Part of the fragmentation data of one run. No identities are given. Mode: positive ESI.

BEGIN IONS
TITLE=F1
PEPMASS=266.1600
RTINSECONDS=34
84.081 29
91.054 29
103.054 18
105.033 35
112.111 154
117.033 57
119.036 24
122.069 67
123.012 16
123.042 999
123.070 33
124.046 23
129.101 20
129.138 25
135.043 19
136.061 222
137.043 25
137.058 52
144.046 23
145.027 196
149.054 24
151.101 16
152.056 16
154.050 15
160.076 19
165.054 61
177.026 17
177.055 59
186.094 15
200.095 15
204.063 15
204.101 17
222.112 227
223.116 48
236.128 15
242.950 16
END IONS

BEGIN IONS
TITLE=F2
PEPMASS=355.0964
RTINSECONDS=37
117.033 156
123.043 67
123.078 57
124.050 51
130.066 73
135.042 366
145.024 133
163.037 999
198.092 58
212.987 63
217.048 72
240.980 53
287.050 47
293.188 54
END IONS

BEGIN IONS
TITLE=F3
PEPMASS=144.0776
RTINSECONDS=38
90.029 52
91.034 70
91.053 525
103.052 113
115.052 977
116.056 329
117.057 702
118.067 118
126.045 166
127.052 137
128.049 120
129.056 123
131.057 59
142.064 459
144.078 999
END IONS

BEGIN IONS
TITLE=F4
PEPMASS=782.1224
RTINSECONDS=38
143.071 20
144.079 999
145.083 134
161.106 86
162.108 16
540.008 10
622.029 170
623.022 23
END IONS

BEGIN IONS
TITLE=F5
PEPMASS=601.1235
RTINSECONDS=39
139.039 79
163.035 77
184.170 74
230.084 57
245.040 59
276.063 55
279.026 114
288.056 70
297.038 114
311.050 143
313.068 128
337.205 124
365.064 56
375.036 59
431.075 220
449.041 59
449.082 218
450.089 94
558.027 60
599.374 55
601.129 999
END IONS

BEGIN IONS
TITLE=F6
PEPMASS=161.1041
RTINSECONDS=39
91.052 127
102.044 22
103.051 50
115.053 280
116.044 19
116.060 40
117.028 13
117.064 264
118.068 36
127.054 72
128.050 68
129.059 19
132.080 12
134.061 11
142.064 51
143.072 601
144.079 999
145.081 118
146.063 38
155.059 130
156.061 15
END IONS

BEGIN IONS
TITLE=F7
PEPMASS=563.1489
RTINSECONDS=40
107.047 280
119.047 233
123.043 336
139.017 94
139.038 589
145.063 155
147.044 999
148.047 107
149.020 108
151.038 196
167.034 378
171.043 223
179.035 205
187.080 112
189.057 398
199.074 117
213.056 165
227.070 190
231.065 618
232.069 125
233.045 152
243.062 181
245.075 198
251.054 94
255.067 433
256.072 112
257.044 285
267.062 124
269.038 112
273.076 417
275.054 264
285.076 240
287.054 503
291.091 223
299.058 203
409.092 237
END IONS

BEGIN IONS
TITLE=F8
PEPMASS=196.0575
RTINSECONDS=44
80.051 53
107.047 90
108.043 999
110.058 80
135.041 160
136.038 523
137.024 56
137.043 78
138.068 46
150.052 40
178.018 42
178.048 144
179.050 28
196.058 42
END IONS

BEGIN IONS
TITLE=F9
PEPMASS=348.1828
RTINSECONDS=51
79.052 56
91.053 83
123.042 840
123.115 89
124.046 96
125.043 52
129.137 78
143.080 54
145.049 109
158.058 51
163.043 83
165.057 118
202.111 90
212.978 62
216.121 70
221.006 51
222.111 999
223.113 147
223.987 53
226.089 58
240.106 60
249.087 60
284.095 55
293.185 203
329.061 62
END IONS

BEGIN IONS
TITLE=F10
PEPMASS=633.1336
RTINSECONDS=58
111.042 25
143.002 30
177.010 25
185.011 57
195.007 31
201.005 47
219.016 73
237.028 37
241.023 24
262.033 21
275.034 23
303.047 276
304.048 46
324.021 51
325.029 122
326.036 21
331.101 505
332.105 112
334.062 23
340.999 39
347.065 22
377.018 80
395.036 96
396.027 24
419.029 43
444.041 21
485.034 23
486.068 20
487.083 41
503.050 61
540.004 22
605.152 24
622.026 208
623.027 28
631.102 21
633.143 999
END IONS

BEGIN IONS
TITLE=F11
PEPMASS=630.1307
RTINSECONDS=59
112.994 46
158.991 117
161.010 89
167.031 68
177.003 138
185.011 61
201.002 56
203.019 97
215.028 64
217.038 49
219.018 102
237.024 50
277.117 79
303.050 906
304.049 178
305.060 63
311.089 46
324.026 239
325.030 195
331.042 54
331.101 999
332.105 54
341.001 100
347.066 78
365.078 74
377.020 175
395.030 200
419.027 170
421.048 48
485.039 98
487.085 80
503.056 176
521.064 81
623.027 138
END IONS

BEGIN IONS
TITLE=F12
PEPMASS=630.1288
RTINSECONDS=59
142.997 64
149.007 49
158.994 78
161.012 61
185.043 65
201.008 58
203.028 57
215.025 55
219.016 115
237.033 79
243.078 62
245.014 51
245.035 56
257.035 65
273.033 90
303.049 999
304.053 46
324.026 84
325.031 143
331.045 46
331.098 992
334.064 63
340.991 94
347.064 51
365.075 101
377.016 243
378.022 75
395.025 304
396.029 75
419.030 128
476.072 58
485.039 155
486.032 51
487.080 125
503.057 113
622.023 54
END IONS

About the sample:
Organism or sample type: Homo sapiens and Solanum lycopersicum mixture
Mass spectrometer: maXis
This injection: extract: 70/30 methanol/water, SPE Oasis HLB; material: mixture of human serum (NIST SRM 1950), human fecal extracts and tomato seedling extract; serum percent: 0
Data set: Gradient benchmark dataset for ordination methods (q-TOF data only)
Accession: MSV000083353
